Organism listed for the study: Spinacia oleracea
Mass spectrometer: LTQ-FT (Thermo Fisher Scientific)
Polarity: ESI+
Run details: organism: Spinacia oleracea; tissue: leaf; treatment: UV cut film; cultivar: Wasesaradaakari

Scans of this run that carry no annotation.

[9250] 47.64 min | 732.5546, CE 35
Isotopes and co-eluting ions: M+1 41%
496.414=100|450.500=42|478.280=30
468.477=30|504.409=17|522.413=15
549.359=15|495.786=7|589.273=4

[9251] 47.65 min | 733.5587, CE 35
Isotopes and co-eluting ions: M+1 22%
496.230=100|715.894=92|476.360=68
505.318=56|477.237=56|468.309=55
604.235=44|504.256=42|645.117=34
451.386=29|549.341=24|535.317=24
650.191=24|419.183=22

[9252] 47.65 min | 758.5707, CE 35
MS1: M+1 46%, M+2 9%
617.462=100|504.313=23|494.394=13
522.365=12|470.136=12|575.528=10
476.389=9|742.304=5|390.979=4
444.147=4|445.200=3|643.187=3
659.735=2

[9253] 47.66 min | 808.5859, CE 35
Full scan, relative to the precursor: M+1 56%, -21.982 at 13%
780.380=100|522.394=32|667.435=30
526.293=26|791.238=23|504.293=19
559.383=16|663.934=11|414.128=11
763.414=9|392.465=8|396.107=7
696.950=7|418.390=7

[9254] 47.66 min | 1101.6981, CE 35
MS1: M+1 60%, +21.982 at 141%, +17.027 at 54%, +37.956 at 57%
665.173=100|647.207=34|1083.443=28
485.247=19|1043.337=16|607.224=12
486.310=8|891.245=8|339.280=7
892.312=6|391.244=5|970.435=5
632.095=5|859.433=5

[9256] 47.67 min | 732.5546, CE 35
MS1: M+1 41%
476.361=100|496.526=89|522.035=56
504.471=51|468.248=42|478.293=27
505.604=23|590.557=22|591.388=18
589.527=17|714.380=10|672.917=7

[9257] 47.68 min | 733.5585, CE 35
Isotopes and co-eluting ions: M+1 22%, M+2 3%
478.221=100|476.378=92|496.464=90
451.401=56|504.229=52|477.336=50
497.301=44|450.328=40|597.573=39
469.170=34|495.333=32|569.704=28
571.431=24|359.116=23

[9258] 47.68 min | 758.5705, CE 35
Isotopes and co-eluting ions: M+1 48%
617.507=100|504.151=20|494.125=12
476.460=11|522.427=8|629.906=7
388.355=5|420.290=5|616.416=4
739.703=3|574.018=3|552.607=3
460.438=3|740.406=2

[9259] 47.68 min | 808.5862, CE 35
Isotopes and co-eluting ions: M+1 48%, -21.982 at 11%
780.398=100|526.337=50|504.252=39
522.437=21|697.616=18|667.470=18
763.079=13|791.335=9|679.986=9
664.206=7|509.170=7|781.461=7
628.527=6|790.344=6

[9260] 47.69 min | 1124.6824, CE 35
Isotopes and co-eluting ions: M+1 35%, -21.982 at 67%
1066.582=100|1065.745=29|1106.642=27
1067.533=9|995.555=8|1038.602=7
1105.855=7|1096.576=4|994.692=4
864.503=3|949.574=2|1107.712=2

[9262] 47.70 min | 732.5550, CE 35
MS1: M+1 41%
496.140=100|476.239=93|450.174=51
549.592=39|478.577=36|467.846=22
547.445=17|590.164=16|634.426=15
504.308=15|468.565=10|606.008=8

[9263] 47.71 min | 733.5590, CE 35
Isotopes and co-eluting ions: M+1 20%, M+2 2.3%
496.213=100|478.318=84|477.258=83
468.535=82|451.134=79|550.964=77
445.709=69|505.520=57|497.473=55
523.168=54|549.919=50|504.761=47
479.438=27|578.380=18

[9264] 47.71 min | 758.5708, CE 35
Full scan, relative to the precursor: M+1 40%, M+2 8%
617.462=100|476.445=27|522.174=26
603.345=9|494.436=6|504.342=5
698.262=5|644.997=4|436.240=3
575.469=3|324.380=2

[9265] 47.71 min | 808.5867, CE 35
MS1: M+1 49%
780.244=100|667.377=33|749.315=21
791.274=17|503.927=16|625.596=15
504.532=14|549.380=12|781.859=11
680.345=10|773.104=9|526.418=9
522.330=9|698.474=9

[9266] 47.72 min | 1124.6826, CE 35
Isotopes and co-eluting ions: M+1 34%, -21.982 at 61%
1066.578=100|1065.534=43|1106.621=24
1067.648=9|1105.609=9|995.543=9
1038.594=5|994.538=5|1096.571=4
864.410=3|863.394=3|949.529=3

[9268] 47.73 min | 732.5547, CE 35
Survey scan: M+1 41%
504.358=100|476.275=86|496.298=80
478.426=63|522.471=27|417.455=18
589.310=13|640.338=12|391.049=12
590.319=12|714.524=11|468.511=11

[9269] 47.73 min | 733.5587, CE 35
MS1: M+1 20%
477.530=100|497.223=95|496.448=80
476.226=52|450.959=50|602.269=42
479.479=40|469.232=28|550.102=23
437.353=22|539.080=21|522.936=20
504.433=18|592.576=17

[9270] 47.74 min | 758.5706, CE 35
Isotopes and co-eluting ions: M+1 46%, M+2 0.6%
617.446=100|476.424=24|504.465=15
522.300=13|494.285=8|740.606=4
339.373=3|713.300=3|659.676=2
353.272=2|374.349=2|445.411=2
603.640=2|417.334=2

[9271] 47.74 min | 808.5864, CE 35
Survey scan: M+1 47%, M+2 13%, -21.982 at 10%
780.392=100|526.267=21|667.474=19
522.406=17|504.365=12|790.576=12
558.763=11|697.314=10|680.350=9
791.283=8|463.246=6|405.394=6
681.523=5|503.654=4

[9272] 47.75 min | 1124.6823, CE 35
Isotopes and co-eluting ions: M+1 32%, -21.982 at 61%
1066.568=100|1065.539=42|1106.599=24
1105.700=9|1067.608=9|995.580=8
1038.602=6|994.638=5|1096.718=4
864.530=3|899.471=3|949.553=3
1107.654=2|1037.546=2

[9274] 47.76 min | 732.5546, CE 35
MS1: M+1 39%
478.333=100|476.415=98|496.508=94
590.352=42|436.155=40|450.530=37
522.327=34|549.466=29|468.313=26
419.208=17|494.132=14|238.991=13
714.729=12|504.406=10

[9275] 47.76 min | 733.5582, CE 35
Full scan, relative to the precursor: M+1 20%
468.315=100|479.240=83|505.318=80
477.332=75|451.357=40|445.256=38
469.345=37|549.416=36|476.061=29
341.047=27|550.503=26|404.951=23
476.678=23|504.269=15

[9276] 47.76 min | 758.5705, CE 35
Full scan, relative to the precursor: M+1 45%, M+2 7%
617.420=100|504.520=18|494.250=9
603.421=8|575.416=6|299.103=5
651.426=3|476.345=3|248.859=3
696.816=2

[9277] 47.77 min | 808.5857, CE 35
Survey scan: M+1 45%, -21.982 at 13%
780.428=100|504.337=46|791.452=34
790.390=30|559.186=25|697.545=24
435.077=23|749.360=19|507.128=18
522.322=16|553.337=15|526.316=15
667.517=12|763.414=12

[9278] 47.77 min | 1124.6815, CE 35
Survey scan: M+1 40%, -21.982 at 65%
1066.552=100|1065.501=85|1106.587=27
1105.517=23|995.532=9|994.540=8
1038.572=6|1037.627=5|1067.569=5
863.596=4|864.518=3|1095.596=3
1096.570=3|948.542=2

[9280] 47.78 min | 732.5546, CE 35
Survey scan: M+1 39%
468.347=100|476.271=88|496.236=84
549.387=73|478.266=59|450.460=26
504.568=16|522.306=10|713.642=8

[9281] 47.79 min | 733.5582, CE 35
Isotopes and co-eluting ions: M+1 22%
496.723=100|495.379=62|451.520=58
497.411=47|450.497=35|550.520=33
522.049=22|478.145=21|505.268=20
469.341=17|479.473=13|476.174=12
525.460=12|477.422=11

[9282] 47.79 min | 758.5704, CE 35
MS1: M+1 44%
617.367=100|504.367=22|476.321=20
522.490=9|507.972=7|494.450=7
660.233=6|478.506=4|575.725=3
460.017=3|351.274=3|698.237=2
574.469=2|516.244=2

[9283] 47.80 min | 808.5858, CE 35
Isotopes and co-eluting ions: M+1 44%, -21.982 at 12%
780.411=100|504.260=59|526.379=41
680.484=29|522.225=25|698.354=16
697.283=15|791.577=14|667.573=13
493.415=13|764.385=10|463.501=9
544.128=8|679.599=8

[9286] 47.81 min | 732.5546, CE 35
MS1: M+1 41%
496.290=100|468.139=82|504.225=28
548.969=17|549.726=12|683.690=12
522.396=12|714.248=11|494.344=8
645.388=8|478.373=6

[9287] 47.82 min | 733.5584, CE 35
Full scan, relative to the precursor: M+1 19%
550.558=100|504.276=50|589.456=41
478.336=33|449.967=32|476.408=25
477.571=24|540.268=23|333.218=23
604.624=22|611.082=21|523.280=15
468.843=14|618.277=9

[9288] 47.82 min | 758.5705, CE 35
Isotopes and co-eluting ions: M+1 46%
617.540=100|476.377=33|504.430=20
603.531=8|714.490=7|600.609=6
494.192=6|313.349=6|341.072=3
381.660=3|324.290=3|462.772=2

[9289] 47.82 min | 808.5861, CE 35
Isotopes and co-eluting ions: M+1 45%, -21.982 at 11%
780.480=100|526.303=52|522.311=44
667.400=44|681.366=31|680.362=29
791.440=19|387.395=17|781.577=15
563.455=12|773.253=12|697.351=10
492.348=9|504.274=8

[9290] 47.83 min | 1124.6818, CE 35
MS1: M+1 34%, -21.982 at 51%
1066.538=100|1065.501=25|1106.579=24
995.588=8|1105.686=8|1067.532=7
1038.572=5|864.444=4|1096.579=3
1107.591=2|994.536=2|863.457=2

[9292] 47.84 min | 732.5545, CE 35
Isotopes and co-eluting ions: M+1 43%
476.383=100|504.399=80|468.244=56
496.061=55|416.818=30|478.191=29
590.179=18|450.153=17|337.298=10
450.761=8

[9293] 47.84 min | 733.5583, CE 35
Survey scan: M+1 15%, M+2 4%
468.227=100|476.308=55|571.516=50
477.296=47|479.460=41|504.443=36
496.330=36|521.517=32|451.390=15
716.315=11|505.673=11|418.312=10
550.567=10|450.407=9

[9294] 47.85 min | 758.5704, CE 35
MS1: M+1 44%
617.456=100|476.379=12|504.307=11
494.289=9|603.584=8|575.401=8
522.019=6|698.250=5|522.630=4
740.415=4|443.739=4|358.908=3
556.655=3|502.567=3

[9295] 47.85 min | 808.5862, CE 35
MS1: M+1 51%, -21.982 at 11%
780.409=100|526.305=67|522.303=41
504.360=25|791.326=20|667.479=14
680.293=12|558.918=12|583.453=10
763.721=10|790.348=8|757.455=7
557.700=7|387.433=7

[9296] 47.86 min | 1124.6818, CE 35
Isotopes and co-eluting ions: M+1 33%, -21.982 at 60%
1066.534=100|1065.539=72|1106.524=28
1105.565=17|995.499=8|1038.543=7
994.513=7|1067.558=6|1037.605=3
1096.667=3|864.435=3|863.439=3
1095.548=2

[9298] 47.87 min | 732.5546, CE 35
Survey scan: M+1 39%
476.290=100|496.106=80|450.363=74
549.610=65|504.707=45|478.268=21
522.237=19|283.308=17|590.471=11
468.355=8|591.715=7|403.989=7

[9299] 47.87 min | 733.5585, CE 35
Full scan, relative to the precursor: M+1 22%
479.326=100|476.347=97|477.211=80
450.352=66|497.535=66|478.344=62
550.360=59|522.321=26|287.199=16
496.589=13|469.310=11|507.967=11

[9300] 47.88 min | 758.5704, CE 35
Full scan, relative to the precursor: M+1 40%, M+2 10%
617.353=100|476.309=19|504.508=14
494.218=12|522.315=8|428.985=5
470.336=4|417.232=4|611.381=4
575.721=3|616.275=3|714.952=3
251.011=2|409.160=2

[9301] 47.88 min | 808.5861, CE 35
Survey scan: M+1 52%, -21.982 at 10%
780.307=100|526.187=52|522.368=36
791.419=25|387.444=20|680.441=20
667.641=17|790.522=16|762.307=14
613.315=14|569.398=12|346.106=12
504.526=12|544.279=12

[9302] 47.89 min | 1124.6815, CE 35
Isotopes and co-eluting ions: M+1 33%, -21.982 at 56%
1066.573=100|1065.550=65|1106.591=23
1105.615=15|994.543=8|995.578=7
1038.540=6|1067.554=6|1096.582=4
1037.534=4|864.498=3|863.499=3
1095.582=2|949.581=2

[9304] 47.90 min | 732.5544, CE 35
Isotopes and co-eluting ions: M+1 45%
476.272=100|496.508=87|549.292=72
478.288=70|494.381=64|504.086=44
450.298=29|282.792=29|504.692=20
417.728=18|591.642=14|430.815=10
338.395=6|603.529=5

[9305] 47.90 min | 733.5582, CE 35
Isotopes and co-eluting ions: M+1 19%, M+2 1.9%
477.363=100|476.239=56|505.417=46
496.298=32|549.480=32|494.074=30
497.349=29|479.077=27|522.227=16
451.432=15|550.212=15|445.526=14
469.394=11

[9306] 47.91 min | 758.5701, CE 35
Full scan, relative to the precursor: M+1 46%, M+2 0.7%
617.385=100|476.328=20|504.273=18
522.502=14|575.414=10|494.203=5
603.575=5|445.174=5|359.287=4
324.349=3|659.782=3|640.365=2
478.401=2

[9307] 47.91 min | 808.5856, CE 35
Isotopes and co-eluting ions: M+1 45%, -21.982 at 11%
780.305=100|559.096=69|680.294=62
526.499=61|522.257=57|667.654=52
773.392=32|791.495=27|504.387=23
696.968=18|461.320=15|552.516=14
387.171=13|379.043=12

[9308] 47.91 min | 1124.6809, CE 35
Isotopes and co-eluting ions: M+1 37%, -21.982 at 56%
1066.564=100|1065.659=36|1106.602=26
995.519=8|1038.553=7|1105.691=6
1067.602=6|864.446=4|1096.596=3
994.546=3|949.605=2|863.554=2

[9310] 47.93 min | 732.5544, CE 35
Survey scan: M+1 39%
476.379=100|522.185=40|549.425=34
450.385=27|478.408=18|496.077=15
468.299=14|615.441=13|645.597=7
591.214=6|522.799=5

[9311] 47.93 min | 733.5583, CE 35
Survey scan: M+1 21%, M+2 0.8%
478.364=100|550.266=70|469.532=61
479.376=58|475.827=48|468.920=40
505.285=39|716.002=34|476.509=33
714.690=33|477.485=32|389.040=27
494.332=21|450.237=21

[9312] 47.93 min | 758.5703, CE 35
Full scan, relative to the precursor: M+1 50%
617.451=100|476.467=17|522.487=15
504.272=9|603.662=6|547.330=3
740.621=3|660.609=3|236.280=2
448.425=2|253.912=2

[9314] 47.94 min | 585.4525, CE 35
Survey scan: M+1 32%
567.433=100|493.442=65|511.396=28
475.396=27|487.306=11|213.255=9
447.383=9|461.424=8|549.562=8
337.365=8|501.425=8|335.323=8
515.302=8|355.324=7

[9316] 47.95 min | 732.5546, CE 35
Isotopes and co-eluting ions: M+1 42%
476.331=100|496.436=49|468.083=45
478.253=40|494.556=22|549.241=21
450.518=19|522.341=17|590.399=16
504.485=15|591.421=13|417.309=12
601.765=12|714.774=10

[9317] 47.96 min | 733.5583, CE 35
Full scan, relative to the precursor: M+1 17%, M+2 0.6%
496.401=100|477.301=64|497.410=63
476.294=59|451.406=56|540.477=46
372.275=40|479.404=38|505.346=31
468.071=25|585.315=16|604.183=13
592.001=11|391.857=10

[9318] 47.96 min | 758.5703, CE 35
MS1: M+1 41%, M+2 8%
617.415=100|494.231=28|476.318=25
504.296=12|575.274=11|603.634=11
522.291=9|280.878=8|615.851=5
492.857=3|659.690=3|469.443=3

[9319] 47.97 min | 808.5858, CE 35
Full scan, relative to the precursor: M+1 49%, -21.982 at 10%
780.351=100|526.278=50|504.306=43
667.161=27|680.384=18|472.434=16
791.217=15|387.393=15|503.310=15
681.225=14|697.499=12|733.531=11
462.198=11|792.219=10

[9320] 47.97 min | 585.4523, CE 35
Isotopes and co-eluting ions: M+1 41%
567.457=100|493.359=61|511.438=27
475.408=23|529.226=10|461.320=9
395.243=9|501.342=8|515.300=8
549.312=8|457.381=7|369.343=7
473.486=7|337.345=7

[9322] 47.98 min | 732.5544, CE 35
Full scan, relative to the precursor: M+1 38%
476.257=100|468.262=87|496.363=53
450.262=48|478.457=41|678.468=35
417.074=31|549.317=25|570.374=19
494.422=18|504.240=18|590.392=11
645.534=6

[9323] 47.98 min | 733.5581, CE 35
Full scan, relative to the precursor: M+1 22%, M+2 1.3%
505.207=100|478.419=100|497.368=92
550.624=62|496.296=32|468.487=32
504.296=27|689.455=20|549.598=16

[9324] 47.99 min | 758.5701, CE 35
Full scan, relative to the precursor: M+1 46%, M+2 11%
617.512=100|504.447=35|476.377=25
494.260=13|497.115=10|575.383=9
603.474=5|249.160=4|416.896=3
729.942=3|522.428=3|505.678=2

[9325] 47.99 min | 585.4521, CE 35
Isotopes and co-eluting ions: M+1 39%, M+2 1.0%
567.401=100|493.442=60|475.495=29
511.397=21|549.393=10|515.403=9
395.426=8|529.340=7|487.292=7
501.363=7|241.283=7|473.240=6
381.414=6|461.392=6

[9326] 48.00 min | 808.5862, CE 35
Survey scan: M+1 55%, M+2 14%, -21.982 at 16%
780.321=100|526.436=59|522.246=50
559.078=42|667.391=25|732.036=20
461.997=18|790.386=17|680.226=15
339.694=12|620.224=12|504.462=12
664.266=12|764.346=11

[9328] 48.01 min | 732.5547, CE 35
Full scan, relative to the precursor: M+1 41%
478.325=100|476.306=54|504.442=36
450.340=29|496.337=29|592.282=20
419.289=20|468.471=19|591.021=16
258.162=15|522.125=11|448.134=10
615.490=8|549.213=8

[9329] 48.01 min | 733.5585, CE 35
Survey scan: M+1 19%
496.393=100|477.307=91|478.134=59
505.701=59|479.070=35|497.426=32
340.340=29|504.401=28|613.386=28
550.248=24|476.174=23|494.148=23
479.830=23|469.560=21

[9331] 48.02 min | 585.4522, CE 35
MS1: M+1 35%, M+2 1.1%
567.436=100|493.312=62|475.428=27
511.354=23|549.442=12|529.391=11
501.415=11|309.199=11|487.409=9
515.331=9|335.307=9|461.336=8
337.204=8|381.345=7

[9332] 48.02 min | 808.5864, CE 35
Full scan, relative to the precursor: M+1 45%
780.302=100|791.299=32|526.335=29
697.443=28|790.350=26|522.316=26
504.438=24|710.516=22|680.520=22
625.496=19|558.606=16|764.473=13
667.602=13|774.396=10

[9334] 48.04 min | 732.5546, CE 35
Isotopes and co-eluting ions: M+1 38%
478.179=100|496.264=85|504.387=76
549.608=60|476.466=46|468.522=45
478.795=32|591.359=18|501.497=16
714.162=16|445.263=14|456.234=10
450.368=8

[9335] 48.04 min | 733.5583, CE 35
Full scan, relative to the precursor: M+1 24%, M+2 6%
450.738=100|495.236=73|497.586=72
476.669=69|478.263=39|496.577=38
690.241=38|392.206=38|469.198=38
451.501=24|477.510=24|504.187=24
234.176=23|550.498=23

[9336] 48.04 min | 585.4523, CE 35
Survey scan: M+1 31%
567.389=100|493.293=56|511.371=25
475.373=24|501.454=9|549.365=8
473.337=8|487.357=8|335.244=8
529.473=7|395.352=7|461.357=7
323.335=7|337.273=7

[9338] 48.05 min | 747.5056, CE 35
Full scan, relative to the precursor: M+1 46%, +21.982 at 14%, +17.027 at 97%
585.393=100|729.235=24|672.648=8
693.459=8|711.205=7|669.260=6
461.305=6|567.468=5|578.479=5
606.494=5|515.384=4|335.369=4
385.338=4|583.569=3

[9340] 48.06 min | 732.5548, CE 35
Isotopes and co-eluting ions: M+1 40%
478.357=100|504.317=56|549.277=53
476.221=40|450.539=20|522.815=19
468.061=18|570.641=16|496.565=14
591.456=11|713.674=11|498.424=10
392.369=8|521.301=7

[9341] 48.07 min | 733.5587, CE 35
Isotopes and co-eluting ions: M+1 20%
477.432=100|505.581=88|476.439=68
479.336=60|522.242=60|478.436=55
497.452=49|469.366=45|496.338=43
495.730=38|503.854=37|468.157=35
523.305=34|504.473=26

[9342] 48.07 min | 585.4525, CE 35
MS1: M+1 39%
567.463=100|493.333=58|511.448=28
475.431=23|501.455=13|487.495=10
461.362=9|335.290=7|529.494=7
337.402=7|391.423=7|395.308=7
369.334=7|515.390=7

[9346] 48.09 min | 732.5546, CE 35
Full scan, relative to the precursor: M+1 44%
478.399=100|590.496=61|504.459=60
476.201=54|549.567=35|496.159=21
463.543=21|714.502=21|404.185=13
591.457=12|494.518=12|695.593=10
258.083=10|371.127=8

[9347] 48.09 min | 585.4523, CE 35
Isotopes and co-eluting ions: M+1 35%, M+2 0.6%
567.361=100|493.385=67|475.354=28
511.422=25|487.366=10|529.429=10
549.484=10|337.322=10|461.323=9
515.413=8|395.426=8|473.396=8
333.266=8|501.403=8

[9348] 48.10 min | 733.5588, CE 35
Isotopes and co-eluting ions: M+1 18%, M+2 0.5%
479.349=100|476.405=61|477.286=50
451.542=26|505.393=24|496.400=15
450.278=15|469.362=13|478.388=13
468.280=12|391.167=10|340.358=10
583.384=10|646.222=8

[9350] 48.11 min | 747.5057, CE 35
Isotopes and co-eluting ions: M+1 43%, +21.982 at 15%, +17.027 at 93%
585.476=100|729.335=19|711.245=11
693.525=11|675.213=10|567.487=9
307.297=9|479.379=7|627.630=7
715.470=5|651.470=5|673.281=4
659.279=4|601.289=4

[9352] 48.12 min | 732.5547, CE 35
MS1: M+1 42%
504.607=100|496.317=75|476.405=73
450.386=56|478.422=46|468.326=37
591.185=19|589.434=12|549.421=10
567.799=9|239.030=9|501.727=8
282.266=6|713.331=5

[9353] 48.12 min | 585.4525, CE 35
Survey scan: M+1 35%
567.446=100|493.449=55|475.372=25
511.390=23|337.317=8|487.439=8
447.360=8|395.355=8|473.335=7
529.420=7|515.352=7|461.346=7
213.125=6|549.432=6

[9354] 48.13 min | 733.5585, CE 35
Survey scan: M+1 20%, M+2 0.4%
505.411=100|550.441=95|497.109=93
476.960=85|469.572=55|479.286=53
477.941=21|497.722=15|475.828=15
468.070=13|522.518=10|417.069=10
271.838=7

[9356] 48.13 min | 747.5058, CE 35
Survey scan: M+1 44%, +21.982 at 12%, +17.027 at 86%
585.423=100|711.369=24|729.408=16
693.291=10|578.407=7|651.350=6
658.445=6|606.036=5|669.276=5
655.752=5|541.354=4|271.282=4
675.489=3|583.555=3

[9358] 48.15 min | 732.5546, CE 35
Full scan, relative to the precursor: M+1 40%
476.339=100|478.413=78|549.408=61
522.386=44|496.264=39|714.002=31
450.214=23|504.476=20|713.076=16
467.924=10|495.123=7

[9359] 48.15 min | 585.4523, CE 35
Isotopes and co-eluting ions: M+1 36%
567.384=100|493.337=56|475.313=30
511.421=28|501.323=10|487.464=9
529.450=9|549.397=9|461.347=8
515.349=8|447.259=7|489.399=7
473.463=6|307.327=6

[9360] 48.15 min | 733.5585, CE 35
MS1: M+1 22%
504.191=100|497.528=100|478.193=100
477.310=92|468.569=91|505.250=83
495.936=47|397.085=30|476.414=28
450.354=24|469.305=17|548.273=15
479.112=14|474.484=14

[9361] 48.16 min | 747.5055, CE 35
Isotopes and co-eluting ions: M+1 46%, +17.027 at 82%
585.382=100|711.336=37|729.174=35
377.367=9|675.416=7|651.480=7
688.516=5|663.619=5|606.416=5
729.824=5|326.987=5|402.982=4
459.172=4|461.242=4

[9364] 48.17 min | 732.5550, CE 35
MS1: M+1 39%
496.408=100|476.347=86|478.257=52
549.339=43|494.118=42|504.343=40
450.089=30|468.515=23|589.713=15
590.569=14|522.510=11|281.279=7
714.440=7|684.398=7

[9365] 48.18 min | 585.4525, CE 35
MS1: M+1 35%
567.310=100|493.414=67|475.421=28
511.446=25|529.375=11|461.387=11
515.375=10|501.396=9|549.434=9
381.309=8|473.346=7|487.321=7
185.225=7|213.155=7

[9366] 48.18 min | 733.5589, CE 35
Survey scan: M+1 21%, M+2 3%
592.436=100|497.254=85|477.377=71
504.124=29|353.411=22|523.503=18
463.552=13|494.500=12|476.125=12
479.415=10|449.305=9|550.300=8

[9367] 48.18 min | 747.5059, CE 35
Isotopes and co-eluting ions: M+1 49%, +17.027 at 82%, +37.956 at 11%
585.495=100|729.095=35|711.502=16
651.470=10|693.318=8|578.349=7
583.549=6|669.493=6|627.250=5
433.356=4|606.444=4|493.429=4
729.805=4|492.371=4

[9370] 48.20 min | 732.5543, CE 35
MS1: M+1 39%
476.288=100|496.270=57|504.078=57
478.410=33|549.104=23|220.207=17
468.343=14|599.319=11|411.670=7
441.037=6|591.471=4
